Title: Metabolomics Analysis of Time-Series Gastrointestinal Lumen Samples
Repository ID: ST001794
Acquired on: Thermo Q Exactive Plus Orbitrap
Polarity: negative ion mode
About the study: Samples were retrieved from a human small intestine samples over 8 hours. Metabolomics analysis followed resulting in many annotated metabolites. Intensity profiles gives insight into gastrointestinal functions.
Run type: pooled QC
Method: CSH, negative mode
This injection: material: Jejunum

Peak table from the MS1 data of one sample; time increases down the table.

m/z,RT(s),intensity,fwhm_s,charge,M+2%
450.3138,635,2.3e5,8,-,-
577.4132,635,2.3e5,8,-,-
522.9997,635,2.1e5,2,-,-
508.3481,635,1.6e5,8,-,-
272.0951,635,1.5e5,2,-,-
274.1804,635,1.5e5,7,-,-
269.0876,635,2.1e5,6,-,-
239.0949,636,1.7e5,4,-,-
245.0673,636,1.1e5,7,-,-
141.0088,636,2.4e5,2,-,-
171.1377,636,2.3e5,4,-,-
213.1320,636,1.3e5,4,-,-
212.1330,637,1.1e6,3,-,-
192.9573,637,1.8e5,5,-,-
224.0222,638,2.7e5,5,-,-
483.3266,638,1.8e5,2,-,-
128.0031,638,1.7e5,6,-,-
300.0086,639,1.9e5,3,-,-
212.0507,639,1.8e5,5,-,-
143.0698,639,1.1e5,7,-,-
434.9796,639,1.4e5,2,-,-
819.6384,640,2.9e5,7,-,-
211.2261,640,2.4e5,5,-,-
256.9561,640,1.7e5,6,-,-
141.0094,640,2.9e5,2,-,-
420.3216,640,2.0e5,3,-,-
404.9504,641,1.5e5,3,-,-
212.0551,641,3.7e5,10,-,-
212.0961,641,2.3e5,35,-,-
141.0090,643,2.8e5,11,-,-
126.0909,643,1.9e5,5,-,-
240.9446,643,1.8e5,8,-,-
213.0221,643,1.5e5,11,-,-
262.9265,643,1.4e5,2,-,-
141.0517,645,4.2e5,18,-,-
412.9167,645,1.3e5,8,-,-
212.0380,645,1.2e5,3,-,-
310.9014,645,1.5e5,13,-,-
212.0145,646,9.1e5,3,-,-
213.1337,646,1.6e5,23,-,-
336.9632,646,3.3e5,113,-,-
564.9877,646,1.5e5,6,-,-
215.0813,647,1.2e5,2,-,-
414.9973,648,1.2e5,8,-,-
212.0147,648,1.1e6,8,-,-
198.0582,649,2.5e5,7,-,-
322.9476,649,2.0e5,5,-,-
212.9268,650,2.4e5,4,-,-
137.0259,651,1.8e5,3,-,-
332.9947,651,1.8e5,2,-,-
248.9960,651,1.8e5,2,-,-
352.9772,652,1.5e5,3,-,-
212.0517,652,2.3e5,3,-,-
414.9974,652,1.5e5,7,-,-
128.0031,652,2.0e5,6,-,-
278.9380,652,2.0e5,6,-,-
508.9353,653,2.4e5,3,-,-
483.3264,653,2.0e5,2,-,-
470.2671,653,1.5e5,9,-,-
331.0352,653,1.5e5,3,-,-
805.6222,653,1.5e5,8,-,-
821.6403,653,1.5e5,7,-,-
188.9703,653,1.4e5,6,-,-
404.9507,653,1.4e5,9,-,-
212.0208,653,8.8e5,6,-,-
311.1678,653,4.8e5,11,-,-
619.4601,653,4.6e5,9,-,-
439.2826,653,2.2e5,3,-,-
383.1736,653,1.8e5,8,-,-
500.9151,653,1.6e5,5,-,-
139.0055,654,6.5e5,9,-,-
344.1345,654,5.2e5,28,1,-
448.9953,654,3.2e5,2,-,-
262.0202,654,2.6e5,35,-,-
450.3136,654,2.6e5,9,-,-
226.0896,654,2.6e5,7,-,-
522.9997,654,2.4e5,3,-,-
240.1050,654,2.2e5,5,-,-
129.0906,654,2.2e5,3,-,-
893.6792,654,2.1e5,5,-,-
154.9948,654,1.5e5,16,-,-
290.1754,654,1.4e5,10,-,-
434.3373,654,6.8e5,8,-,-
218.0053,654,5.2e5,250,1,-
465.3243,654,3.8e5,8,-,-
359.1524,654,2.8e5,6,-,-
352.2120,654,2.1e5,2,-,-
302.0878,654,1.7e5,4,-,-
398.9853,655,2.3e5,13,-,-
211.2262,655,2.3e5,11,-,-
239.0949,655,2.1e5,5,-,-
316.9774,655,1.9e5,2,-,-
225.1097,655,1.7e5,3,-,-
218.9625,655,1.7e5,8,-,-
140.9998,655,8.3e5,101,-,-
126.0909,655,2.3e5,11,-,-
445.3527,655,1.8e5,5,-,-
391.4285,655,1.7e5,5,-,-
293.1750,655,7.4e5,8,-,-
469.2645,655,4.9e5,32,-,-
256.2354,655,3.9e5,9,-,-
777.5908,655,3.2e5,8,1,-
508.3742,655,2.2e5,5,-,-
337.2353,655,2.1e5,7,-,-
480.9884,655,2.1e5,4,-,-
394.2617,655,2.1e5,4,-,-
269.0875,655,2.1e5,10,-,-
620.4627,655,2.0e5,5,-,-
391.1464,655,1.8e5,8,-,-
196.0238,655,1.6e5,3,-,-
449.3113,656,9.3e5,18,-,-
369.2396,656,9.2e5,10,1,-
331.2664,656,6.5e5,13,1,-
230.0480,656,5.9e5,11,-,-
298.1291,656,5.5e5,10,-,-
291.0430,656,4.0e5,69,-,-
933.7244,656,3.7e5,9,1,-
405.3027,656,3.6e5,4,-,-
210.0585,656,2.5e5,6,-,-
391.2578,656,2.2e5,8,-,-
363.2562,656,1.9e5,8,-,-
227.2006,656,1.9e5,7,-,-
245.0671,656,1.8e5,3,-,-
116.9270,656,1.7e5,8,-,-
891.6773,656,5.7e5,8,1,-
236.9704,656,5.5e5,202,-,-
819.6380,656,5.0e5,8,1,-
288.0298,656,4.6e5,13,-,-
577.4130,656,4.4e5,7,-,-
316.1032,656,4.0e5,9,-,-
284.2668,656,3.9e5,8,-,-
420.3217,656,3.0e5,7,-,-
1001.8035,656,2.2e5,3,-,-
356.2796,656,2.1e5,4,-,-
417.3211,656,1.9e5,7,-,-
368.2460,657,5.9e5,8,-,-
507.3728,657,5.5e5,9,-,-
215.0035,657,4.3e5,187,-,-
379.2675,657,3.5e5,10,-,-
186.1124,657,2.4e5,5,-,-
316.9834,657,2.3e5,3,-,-
297.1521,657,2.2e5,3,-,-
365.2661,657,2.0e5,3,-,-
672.4139,657,2.0e5,7,-,-
533.4046,657,1.7e5,6,-,-
455.2491,657,1.7e5,6,-,-
919.7512,657,1.5e5,3,-,-
274.9710,657,1.3e5,3,-,-
137.0260,657,2.4e5,5,-,-
265.1471,657,2.0e5,3,-,-
220.9949,657,2.0e5,3,-,-
409.2436,658,1.9e5,5,-,-
271.9400,658,1.5e5,2,-,-
403.3054,658,1.1e5,11,-,-
141.0090,658,3.0e5,9,-,-
212.9264,658,2.6e5,7,-,-
256.0821,658,2.4e5,8,-,-
212.0960,658,2.2e5,15,-,-
379.2791,658,1.7e5,14,-,-
300.1252,658,1.7e5,5,-,-
286.1108,658,3.2e5,8,-,-
705.5509,658,2.5e5,2,1,-
439.2827,658,2.2e5,2,-,-
412.9170,658,1.6e5,9,-,-
135.0344,659,2.8e5,20,-,-
212.0205,660,1.0e6,3,-,-
348.9649,660,2.6e5,5,-,-
578.4157,660,1.4e5,9,-,-
173.9561,661,2.5e5,3,-,-
280.9777,661,2.2e5,3,-,-
334.1058,661,1.5e5,4,-,-
116.9709,661,4.9e5,53,-,-
140.9843,661,4.0e5,22,-,-
322.9477,661,1.4e5,7,-,-
256.9562,661,1.4e5,3,-,-
212.0517,662,2.2e5,9,-,-
137.0258,662,1.8e5,3,-,-
430.9674,662,1.4e5,6,-,-
148.1117,663,1.4e5,3,-,-
330.9990,664,4.7e5,103,-,-
440.9965,664,5.2e5,94,-,-
933.7241,665,3.0e5,5,-,-
777.5915,665,2.4e5,3,1,-
831.6563,665,2.3e5,6,-,-
1001.8045,665,2.1e5,4,-,-
409.2901,665,1.7e5,2,-,-
935.7250,665,1.5e5,4,-,-
396.9704,665,1.4e5,7,-,-
141.0089,665,3.0e5,7,-,-
292.0101,666,2.0e5,7,-,-
619.4600,666,2.7e5,5,1,-
181.0081,666,2.2e5,6,-,-
240.1050,666,1.7e5,3,-,-
363.2562,666,1.7e5,2,-,-
508.9841,667,1.8e5,5,-,-
227.2007,667,1.5e5,11,-,-
465.3242,667,2.4e5,3,-,-
217.0381,667,1.6e5,7,-,-
213.1348,667,1.6e5,9,-,-
448.9954,668,2.8e5,6,-,-
